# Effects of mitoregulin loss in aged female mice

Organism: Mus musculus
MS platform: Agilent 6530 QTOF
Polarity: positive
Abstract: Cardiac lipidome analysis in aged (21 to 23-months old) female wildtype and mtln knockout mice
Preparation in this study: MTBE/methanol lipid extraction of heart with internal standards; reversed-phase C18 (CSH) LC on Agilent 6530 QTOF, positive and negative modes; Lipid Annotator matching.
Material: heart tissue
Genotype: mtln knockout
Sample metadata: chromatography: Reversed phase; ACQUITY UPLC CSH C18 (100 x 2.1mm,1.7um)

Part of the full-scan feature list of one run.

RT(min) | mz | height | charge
5.90 | 1050.445 | 1.8e3 | -
5.90 | 968.536 | 1.7e3 | 1
5.91 | 422.400 | 2.3e4 | 1
5.91 | 894.596 | 4.6e3 | 1
5.92 | 791.547 | 2.8e3 | 1
5.92 | 623.465 | 2.6e3 | 2
5.93 | 850.578 | 6.3e3 | 1
5.93 | 447.348 | 3.7e3 | -
5.93 | 413.268 | 2.0e3 | -
5.94 | 800.522 | 1.6e4 | 1
5.94 | 801.523 | 8.0e3 | -
5.94 | 790.544 | 3.3e3 | -
5.95 | 449.395 | 1.2e4 | -
5.97 | 990.667 | 2.6e3 | 1
5.97 | 242.284 | 2.2e3 | -
5.97 | 762.539 | 2.1e3 | 1
5.97 | 995.624 | 1.7e3 | 1
5.98 | 679.706 | 4.5e3 | 1
5.98 | 356.352 | 2.1e3 | 1
5.99 | 705.723 | 1.2e4 | 1
5.99 | 678.507 | 2.5e3 | -
6.00 | 731.739 | 8.9e3 | 1
6.00 | 429.373 | 3.9e3 | 1
6.00 | 388.355 | 2.0e3 | -
6.00 | 358.367 | 1.8e3 | 1
6.03 | 789.552 | 2.1e3 | -
6.04 | 802.536 | 1.1e4 | 1
6.04 | 723.549 | 5.0e3 | 1
6.04 | 813.559 | 3.5e3 | -
6.04 | 590.434 | 2.1e3 | -
6.04 | 680.472 | 1.7e3 | 1
6.05 | 1372.003 | 4.3e3 | 1
6.05 | 705.552 | 2.6e3 | 1
6.06 | 814.572 | 9.8e3 | 1
6.06 | 836.531 | 8.6e3 | 1
6.06 | 790.558 | 4.8e3 | 1
6.06 | 464.445 | 2.6e3 | 1
6.07 | 810.561 | 3.7e3 | 1
6.07 | 892.534 | 2.9e3 | 1
6.07 | 870.593 | 2.4e3 | 1
6.07 | 852.046 | 2.4e3 | -
6.07 | 773.537 | 2.4e3 | 1
6.07 | 809.555 | 2.0e3 | -
6.07 | 944.541 | 1.8e3 | 1
6.08 | 816.556 | 1.4e4 | 1
6.08 | 911.513 | 2.9e3 | -
6.10 | 842.514 | 6.6e3 | 1
6.10 | 894.528 | 4.9e3 | 1
6.10 | 851.564 | 2.0e3 | -
6.10 | 667.980 | 1.7e3 | -
6.11 | 808.562 | 4.0e3 | -
6.11 | 1289.943 | 3.7e3 | 1
6.11 | 976.432 | 3.0e3 | 1
6.11 | 827.040 | 3.0e3 | 1
6.11 | 589.927 | 1.7e3 | -
6.12 | 645.477 | 1.6e4 | 2
6.12 | 704.524 | 4.8e3 | -
6.12 | 431.322 | 2.6e3 | -
6.12 | 738.540 | 1.8e3 | -
6.12 | 589.923 | 1.7e3 | 1
6.12 | 884.508 | 1.6e3 | -
6.13 | 430.655 | 5.8e3 | 3
6.14 | 902.566 | 9.8e3 | 1
6.14 | 886.570 | 5.4e3 | 1
6.14 | 736.491 | 5.2e3 | 1
6.14 | 776.529 | 3.1e3 | 1
6.16 | 795.639 | 2.3e3 | -
6.16 | 862.579 | 1.9e3 | -
6.16 | 239.221 | 1.7e3 | -
6.17 | 754.539 | 2.4e4 | 1
6.17 | 495.890 | 3.2e3 | -
6.17 | 798.564 | 2.4e3 | 1
6.17 | 840.557 | 2.3e3 | -
6.17 | 912.517 | 1.7e3 | 1
6.18 | 921.543 | 5.3e3 | 1
6.18 | 937.528 | 5.3e3 | 1
6.18 | 872.577 | 4.3e3 | 1
6.18 | 1002.446 | 3.6e3 | -
6.18 | 910.511 | 3.1e3 | -
6.18 | 904.571 | 3.1e3 | -
6.18 | 851.593 | 2.8e3 | -
6.18 | 819.566 | 2.1e3 | -
6.18 | 840.044 | 2.0e3 | -
6.18 | 820.569 | 1.8e3 | -
6.19 | 853.054 | 1.3e4 | -
6.19 | 869.530 | 9.8e3 | -
6.19 | 836.578 | 6.8e3 | 1
6.19 | 845.068 | 3.3e3 | -
6.19 | 768.553 | 2.7e3 | 1
6.19 | 950.537 | 2.7e3 | -
6.19 | 846.595 | 2.6e3 | 1
6.20 | 1267.334 | 9.5e3 | 2
6.20 | 1301.820 | 2.2e3 | 2
6.21 | 1682.112 | 2.0e4 | 1
6.21 | 1256.342 | 7.0e3 | 2
6.21 | 1663.625 | 3.1e3 | 1
6.21 | 810.575 | 2.5e3 | -
6.21 | 542.477 | 2.4e3 | -
6.23 | 841.563 | 9.3e3 | 2
6.23 | 770.515 | 8.2e3 | 1
6.23 | 1682.616 | 7.7e3 | 1
6.23 | 1671.113 | 6.8e3 | 2
6.23 | 575.909 | 3.8e3 | 2
6.23 | 931.689 | 3.6e3 | 1
6.23 | 1248.350 | 3.0e3 | 2
6.23 | 427.378 | 2.7e3 | -
6.23 | 1687.594 | 2.6e3 | 2
6.23 | 383.331 | 1.8e3 | -
6.24 | 903.581 | 4.9e3 | -
6.24 | 833.226 | 4.2e3 | -
6.24 | 917.675 | 2.1e3 | 1
6.25 | 1592.071 | 1.4e4 | 1
6.25 | 1610.116 | 5.5e3 | 1
6.25 | 814.547 | 4.9e3 | -
6.25 | 1642.089 | 3.9e3 | 1
6.25 | 885.550 | 1.6e3 | 1
6.26 | 1634.114 | 7.6e3 | 1
6.26 | 1560.101 | 4.2e3 | 1
6.26 | 1614.063 | 2.6e3 | 1
6.26 | 738.647 | 1.8e3 | -
6.27 | 784.503 | 3.9e3 | 1
6.27 | 1519.126 | 1.7e3 | 1
6.29 | 1511.035 | 2.0e3 | 1
6.30 | 868.526 | 1.8e4 | -
6.30 | 698.500 | 1.0e4 | 1
6.30 | 920.539 | 8.5e3 | -
6.30 | 768.566 | 4.6e3 | 1
6.30 | 721.586 | 3.8e3 | 1
6.30 | 464.445 | 1.9e3 | -
6.31 | 1671.020 | 5.8e3 | -
6.31 | 1673.026 | 4.9e3 | -
6.31 | 752.526 | 3.3e3 | 1
6.31 | 910.512 | 2.9e3 | 1
6.31 | 922.546 | 1.7e3 | -
6.32 | 870.516 | 1.1e4 | 1
6.32 | 826.537 | 8.4e3 | 1
6.32 | 937.527 | 4.8e3 | 1
6.32 | 1622.108 | 4.7e3 | 1
6.32 | 838.552 | 4.5e3 | 1
6.32 | 711.541 | 3.8e3 | 1
6.32 | 1002.448 | 3.6e3 | 1
6.33 | 914.544 | 8.3e3 | 1
6.33 | 940.575 | 7.3e3 | 1
6.33 | 707.383 | 5.9e3 | 1
6.33 | 886.519 | 3.4e3 | 1
6.33 | 954.591 | 3.0e3 | 1
6.33 | 863.458 | 2.8e3 | -
6.35 | 834.055 | 4.4e3 | -
6.35 | 798.558 | 2.3e3 | 1
6.35 | 1633.015 | 1.8e3 | 1
6.36 | 645.478 | 1.7e4 | 2
6.36 | 1106.782 | 8.5e3 | 1
6.36 | 430.655 | 6.8e3 | 3
6.36 | 1289.943 | 3.5e3 | 1
6.36 | 899.515 | 2.4e3 | 1
6.36 | 822.558 | 1.8e3 | 2
6.36 | 964.434 | 1.8e3 | -
6.37 | 840.577 | 4.8e3 | -
6.37 | 786.545 | 3.6e3 | 1
6.37 | 417.330 | 2.1e3 | -
6.38 | 778.541 | 1.6e4 | 1
6.38 | 848.581 | 2.9e3 | 1
6.38 | 539.917 | 2.2e3 | 1
6.39 | 880.585 | 2.1e4 | 1
6.39 | 882.597 | 1.5e4 | 1
6.39 | 878.570 | 7.3e3 | 1
6.39 | 906.601 | 6.0e3 | 1
6.39 | 692.525 | 3.0e3 | 1
6.39 | 767.556 | 2.7e3 | -
6.39 | 1602.060 | 2.5e3 | 1
6.39 | 540.407 | 2.5e3 | -
6.40 | 517.903 | 2.1e4 | 2
6.40 | 1034.797 | 9.4e3 | 1
6.40 | 394.347 | 8.6e3 | 1
6.40 | 826.496 | 3.8e3 | -
6.40 | 850.252 | 2.5e3 | 1
6.40 | 345.606 | 2.5e3 | 3
6.42 | 1640.071 | 2.6e3 | 1
6.43 | 1598.043 | 1.0e4 | 1
6.43 | 1568.066 | 7.2e3 | 1
6.43 | 875.625 | 5.8e3 | 1
6.43 | 889.641 | 4.6e3 | 1
6.43 | 768.555 | 4.5e3 | -
6.43 | 1544.066 | 4.1e3 | 1
6.43 | 1636.121 | 3.6e3 | 1
6.43 | 715.573 | 3.0e3 | 1
6.43 | 1562.108 | 2.6e3 | 1
6.43 | 1590.058 | 2.6e3 | 1
6.43 | 1607.554 | 1.6e3 | 2
6.44 | 1612.122 | 8.7e3 | 1
6.44 | 1616.064 | 6.7e3 | 1
6.44 | 1586.107 | 4.9e3 | 1
6.44 | 1644.088 | 2.8e3 | 1
6.44 | 798.563 | 2.4e3 | -
6.44 | 1662.130 | 2.0e3 | 1
6.45 | 719.569 | 2.5e4 | 1
6.45 | 837.618 | 1.4e4 | 1
6.45 | 419.314 | 6.1e3 | 2
6.45 | 1620.079 | 5.8e3 | -
6.45 | 1622.082 | 3.0e3 | 1
6.45 | 1642.068 | 2.0e3 | -
6.45 | 746.515 | 1.9e3 | -
6.46 | 368.388 | 1.7e4 | 1
6.46 | 738.516 | 1.0e4 | 1
6.46 | 455.492 | 5.6e3 | 1
6.46 | 1638.121 | 4.1e3 | 1
6.46 | 469.508 | 3.9e3 | 1
6.46 | 813.550 | 3.5e3 | -
6.46 | 734.573 | 3.0e3 | 1
6.48 | 802.537 | 1.6e4 | 1
6.48 | 824.580 | 3.4e3 | 1
6.49 | 870.539 | 3.2e3 | 1
6.50 | 854.566 | 2.3e4 | 1
6.50 | 840.555 | 1.7e4 | 1
6.50 | 385.346 | 2.8e3 | 1
6.50 | 866.580 | 2.1e3 | 1
6.51 | 747.518 | 1.0e4 | 1
6.51 | 575.504 | 6.6e3 | 1
6.51 | 846.584 | 4.6e3 | 1
6.51 | 774.557 | 2.0e3 | -
6.51 | 502.320 | 1.9e3 | -
6.51 | 798.546 | 1.7e3 | -
6.51 | 754.455 | 1.6e3 | 1
6.52 | 698.391 | 1.8e4 | 1
6.52 | 760.572 | 4.5e3 | 1
6.53 | 718.539 | 4.2e3 | -
6.53 | 681.365 | 2.5e3 | 1
6.55 | 822.568 | 3.9e3 | -
6.55 | 1600.119 | 2.2e3 | -
6.55 | 1590.128 | 1.9e3 | -
6.55 | 1539.109 | 1.8e3 | 1
6.56 | 1564.127 | 8.3e3 | 1
6.56 | 750.510 | 8.1e3 | 1
6.56 | 850.595 | 5.1e3 | -
6.56 | 448.335 | 3.9e3 | 2
6.57 | 836.560 | 9.7e3 | -
6.57 | 895.661 | 7.7e3 | 1
6.57 | 805.054 | 5.8e3 | 1
6.57 | 848.588 | 2.1e3 | 1
6.57 | 794.062 | 2.0e3 | -
6.58 | 872.544 | 6.4e3 | 1
6.58 | 889.530 | 4.9e3 | 1
6.58 | 862.515 | 2.2e3 | 1
6.58 | 874.565 | 1.7e3 | -
6.59 | 770.575 | 1.4e4 | -
6.59 | 1463.031 | 4.7e3 | -
6.59 | 954.447 | 3.8e3 | 1
6.59 | 1465.038 | 2.2e3 | 1
6.59 | 240.152 | 1.7e3 | -
6.61 | 754.562 | 7.7e3 | 1
6.61 | 746.519 | 5.7e3 | -
6.61 | 726.533 | 3.6e3 | 1
6.61 | 681.478 | 3.6e3 | -
6.62 | 740.558 | 1.2e4 | -
6.62 | 845.579 | 4.3e3 | -
6.62 | 982.661 | 1.8e3 | 1
6.63 | 186.057 | 6.6e3 | -
6.63 | 838.568 | 5.9e3 | 1
6.63 | 817.054 | 2.3e3 | -
6.63 | 356.351 | 1.8e3 | -
6.64 | 738.509 | 7.5e3 | 1
6.64 | 904.580 | 2.9e3 | 1
6.64 | 762.538 | 2.1e3 | 1
6.64 | 100.112 | 1.6e3 | -
6.65 | 787.066 | 5.4e3 | 2
6.65 | 525.047 | 4.4e3 | 3
6.65 | 798.538 | 4.4e3 | -
6.65 | 636.497 | 2.3e3 | 1
6.65 | 866.593 | 2.1e3 | 1
6.65 | 913.529 | 2.0e3 | -
6.65 | 978.448 | 1.8e3 | -
6.65 | 289.293 | 1.7e3 | -
6.66 | 882.600 | 2.2e4 | 1
6.66 | 766.560 | 1.4e4 | 1
6.66 | 494.565 | 2.2e3 | -
6.66 | 800.564 | 2.2e3 | -
6.66 | 714.530 | 2.1e3 | -
6.68 | 517.903 | 2.1e4 | 2
6.68 | 1034.798 | 9.3e3 | 1
6.68 | 896.541 | 3.7e3 | -
6.68 | 777.057 | 3.1e3 | -
6.69 | 858.600 | 1.4e4 | 1
6.69 | 742.558 | 7.2e3 | 1
6.69 | 1532.120 | 6.2e3 | -
6.69 | 1406.143 | 5.9e3 | 1
6.69 | 426.323 | 5.6e3 | -
6.69 | 1570.095 | 4.3e3 | 1
6.69 | 716.559 | 3.8e3 | -
6.69 | 1562.115 | 3.6e3 | 1
6.70 | 1634.114 | 1.5e4 | 1
6.70 | 851.635 | 1.5e4 | -
6.70 | 1588.129 | 9.4e3 | 1
6.70 | 818.064 | 7.6e3 | -
6.70 | 1596.109 | 7.4e3 | 1
6.70 | 1548.116 | 5.3e3 | 1
6.70 | 926.575 | 5.1e3 | -
6.70 | 570.547 | 4.9e3 | -
6.70 | 1220.344 | 4.8e3 | 2
6.70 | 1573.123 | 4.8e3 | -
6.70 | 907.690 | 4.5e3 | -
6.70 | 1582.098 | 4.4e3 | -
6.70 | 1600.129 | 3.6e3 | -
6.70 | 1620.113 | 3.3e3 | -
6.70 | 893.673 | 2.9e3 | -
6.71 | 1624.130 | 1.1e4 | 1
6.71 | 1624.630 | 7.7e3 | -
6.75 | 127.727 | 9.0e3 | -
6.75 | 127.300 | 4.5e3 | -
6.75 | 127.939 | 3.4e3 | -
6.76 | 809.235 | 2.3e4 | -
6.76 | 127.514 | 1.1e4 | -
6.76 | 127.620 | 1.1e4 | -
6.76 | 127.405 | 8.6e3 | -
6.76 | 127.833 | 5.5e3 | -
6.76 | 223.838 | 4.7e3 | -
6.77 | 1547.093 | 3.6e3 | -
6.78 | 928.592 | 1.0e4 | 1
6.80 | 740.526 | 1.6e4 | 1
6.81 | 1512.106 | 1.8e4 | 1
6.81 | 802.569 | 4.9e3 | -
6.82 | 1623.128 | 6.1e3 | 2
6.82 | 1544.205 | 6.0e3 | 1
6.82 | 1212.840 | 3.4e3 | -
6.82 | 1625.626 | 2.7e3 | 2
6.82 | 1221.844 | 2.7e3 | -
6.83 | 778.571 | 1.5e4 | 1
6.83 | 1636.124 | 1.2e4 | 1
6.83 | 582.473 | 8.7e3 | 1
6.83 | 1636.631 | 6.7e3 | 2
6.83 | 1634.617 | 4.2e3 | 1
6.83 | 1210.815 | 3.6e3 | 1
6.83 | 1584.130 | 2.2e3 | -
6.83 | 1628.132 | 2.1e3 | -
6.84 | 1604.109 | 5.6e3 | 1
6.84 | 1647.625 | 5.0e3 | 2
6.84 | 1231.334 | 4.9e3 | 2
6.84 | 936.619 | 3.5e3 | 1
6.85 | 1660.126 | 8.1e3 | 1
6.85 | 1660.630 | 3.5e3 | 2
6.85 | 1652.122 | 3.3e3 | 2
6.85 | 1577.127 | 3.0e3 | -
6.85 | 1601.108 | 2.5e3 | -
6.85 | 1223.347 | 2.2e3 | 2
6.85 | 1622.128 | 1.9e3 | -
6.87 | 844.530 | 1.4e4 | 1
6.87 | 1244.342 | 6.9e3 | 2
6.87 | 737.640 | 5.1e3 | -
6.87 | 1535.148 | 4.5e3 | 1
6.87 | 1236.351 | 3.2e3 | 2
6.87 | 843.579 | 2.6e3 | 2
6.87 | 728.523 | 2.3e3 | -
6.87 | 1562.138 | 2.1e3 | -
6.87 | 1603.138 | 2.1e3 | -
6.87 | 1225.857 | 2.0e3 | 2
6.87 | 823.085 | 1.9e3 | -
6.87 | 1249.354 | 1.8e3 | 2
6.87 | 850.602 | 1.7e3 | -
6.88 | 812.579 | 8.8e3 | 1
6.88 | 1668.148 | 8.4e3 | -
6.88 | 870.542 | 8.3e3 | 1
6.88 | 841.562 | 7.4e3 | 2
6.88 | 746.514 | 7.2e3 | 1
6.88 | 742.572 | 6.3e3 | 1
6.88 | 224.126 | 4.7e3 | -
6.88 | 1257.347 | 4.0e3 | 2
6.88 | 1674.120 | 3.1e3 | -
6.88 | 1645.132 | 2.9e3 | 1
6.88 | 725.555 | 2.8e3 | 1
6.88 | 847.561 | 2.3e3 | -
6.88 | 194.117 | 2.3e3 | -
6.88 | 1686.132 | 2.3e3 | 1
6.88 | 222.111 | 2.1e3 | -
6.88 | 1610.129 | 2.0e3 | -
6.88 | 1270.846 | 1.7e3 | 2
6.88 | 1690.127 | 1.7e3 | -
6.89 | 1538.115 | 1.9e4 | 1
6.89 | 751.582 | 1.6e4 | -
6.89 | 1669.127 | 6.0e3 | -
6.89 | 695.485 | 5.3e3 | 2
6.89 | 134.116 | 5.2e3 | -
6.89 | 831.072 | 4.1e3 | -
6.89 | 1672.090 | 3.2e3 | -
6.89 | 757.557 | 3.0e3 | -
6.89 | 776.551 | 2.9e3 | 1
6.89 | 896.542 | 2.3e3 | 1
6.89 | 151.096 | 2.3e3 | -
6.89 | 781.560 | 2.3e3 | -
6.89 | 922.559 | 1.7e3 | -
6.90 | 130.158 | 2.3e4 | 1
6.90 | 752.574 | 1.2e4 | 1
6.90 | 754.543 | 1.2e4 | 1
6.90 | 609.327 | 7.7e3 | 1
6.90 | 195.122 | 7.5e3 | -
6.90 | 839.560 | 7.3e3 | -
6.90 | 818.588 | 7.3e3 | 1
6.90 | 698.391 | 6.5e3 | 1
6.90 | 288.288 | 4.9e3 | 1
6.90 | 787.066 | 4.8e3 | 1
6.90 | 376.296 | 2.9e3 | 2
6.90 | 525.047 | 2.8e3 | 3
